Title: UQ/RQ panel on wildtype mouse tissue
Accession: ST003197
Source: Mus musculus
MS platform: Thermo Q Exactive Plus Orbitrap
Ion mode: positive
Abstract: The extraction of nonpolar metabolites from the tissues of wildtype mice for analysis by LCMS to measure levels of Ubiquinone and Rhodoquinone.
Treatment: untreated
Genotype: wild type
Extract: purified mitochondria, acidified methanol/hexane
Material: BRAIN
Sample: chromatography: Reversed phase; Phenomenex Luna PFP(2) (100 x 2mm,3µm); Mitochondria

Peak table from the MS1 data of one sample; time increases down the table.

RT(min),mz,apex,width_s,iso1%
0.44,753.181,5.6e4,3,-
0.44,928.919,5.1e4,2,-
0.44,687.242,5.0e4,1,-
0.44,867.784,4.5e4,1,-
0.44,606.188,4.1e4,2,-
0.44,624.170,4.0e4,2,-
0.44,700.277,3.8e4,1,-
0.45,621.185,7.5e4,3,41
0.45,956.296,6.3e4,2,-
0.45,784.224,5.9e4,2,-
0.45,874.255,5.8e4,2,-
0.45,613.164,7.9e4,2,-
0.45,876.273,7.5e4,2,-
0.45,688.529,3.7e4,2,-
0.45,711.211,1.6e5,4,-
0.45,882.275,9.3e4,4,-
0.45,964.278,6.9e4,2,-
0.45,794.238,6.6e4,2,-
0.45,903.745,6.0e4,1,-
0.45,695.707,5.7e4,2,-
0.45,848.306,5.2e4,1,-
0.45,764.619,5.2e4,1,-
0.45,793.253,1.4e5,2,-
0.45,681.219,1.4e5,5,-
0.45,871.249,1.0e5,1,-
0.45,605.677,4.2e4,2,-
0.45,654.550,4.2e4,2,-
0.46,711.712,6.8e4,2,-
0.46,623.668,6.1e4,2,-
0.46,867.281,6.1e4,2,-
0.46,929.422,5.0e4,1,-
0.46,612.183,4.3e4,2,-
0.46,699.266,8.5e4,1,-
0.46,801.546,6.0e4,1,-
0.46,890.267,8.5e4,2,-
0.46,691.198,6.7e4,2,-
0.46,630.216,7.9e4,2,-
0.46,722.243,5.1e4,2,-
0.46,676.523,3.8e4,2,-
0.46,710.204,8.1e4,1,-
